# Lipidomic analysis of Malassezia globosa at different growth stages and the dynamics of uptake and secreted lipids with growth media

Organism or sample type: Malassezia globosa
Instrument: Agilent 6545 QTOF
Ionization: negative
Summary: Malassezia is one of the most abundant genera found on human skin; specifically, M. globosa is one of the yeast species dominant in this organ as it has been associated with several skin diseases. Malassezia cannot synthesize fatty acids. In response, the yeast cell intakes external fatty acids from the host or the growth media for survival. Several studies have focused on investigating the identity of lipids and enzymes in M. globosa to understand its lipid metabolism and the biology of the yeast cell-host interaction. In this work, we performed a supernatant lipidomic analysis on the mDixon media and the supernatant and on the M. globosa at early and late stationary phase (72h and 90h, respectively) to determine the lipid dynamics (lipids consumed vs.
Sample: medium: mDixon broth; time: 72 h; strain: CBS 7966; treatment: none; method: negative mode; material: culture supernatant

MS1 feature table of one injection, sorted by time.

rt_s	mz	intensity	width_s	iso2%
654	105.017	1.7e3	7	-
654	239.060	1.2e3	7	-
654	189.023	9.2e2	4	-
655	119.025	9.1e2	3	-
655	230.015	1.1e3	5	-
655	513.328	1.0e3	10	-
656	175.021	1.6e3	7	-
657	234.025	1.2e3	2	-
657	532.314	1.1e3	1	-
658	103.002	2.2e3	3	-
659	218.929	1.8e3	4	-
659	235.023	1.2e3	5	-
659	443.351	9.5e2	3	-
659	714.570	1.6e3	4	-
661	247.025	1.5e3	25	-
661	220.027	1.1e3	2	-
661	177.001	9.6e2	7	-
662	177.003	9.4e2	4	-
663	805.985	1.1e3	2	-
663	489.320	1.0e3	4	-
663	125.900	1.5e3	3	-
663	145.016	9.8e2	7	-
664	107.025	9.4e2	6	-
664	148.008	9.1e2	22	-
665	219.029	1.5e3	4	-
665	132.013	1.8e3	5	-
665	139.007	1.4e3	2	-
667	177.001	9.1e2	5	-
669	284.271	9.9e2	4	-
670	159.021	1.0e3	6	-
670	601.485	1.2e3	5	-
672	221.024	1.1e3	5	-
673	155.017	1.4e3	1	-
673	263.037	9.2e2	5	-
675	128.001	1.2e3	3	-
675	156.014	1.3e3	8	-
677	231.014	1.1e3	16	-
677	161.005	1.1e3	2	-
678	247.025	1.5e3	14	-
679	143.902	2.2e3	5	-
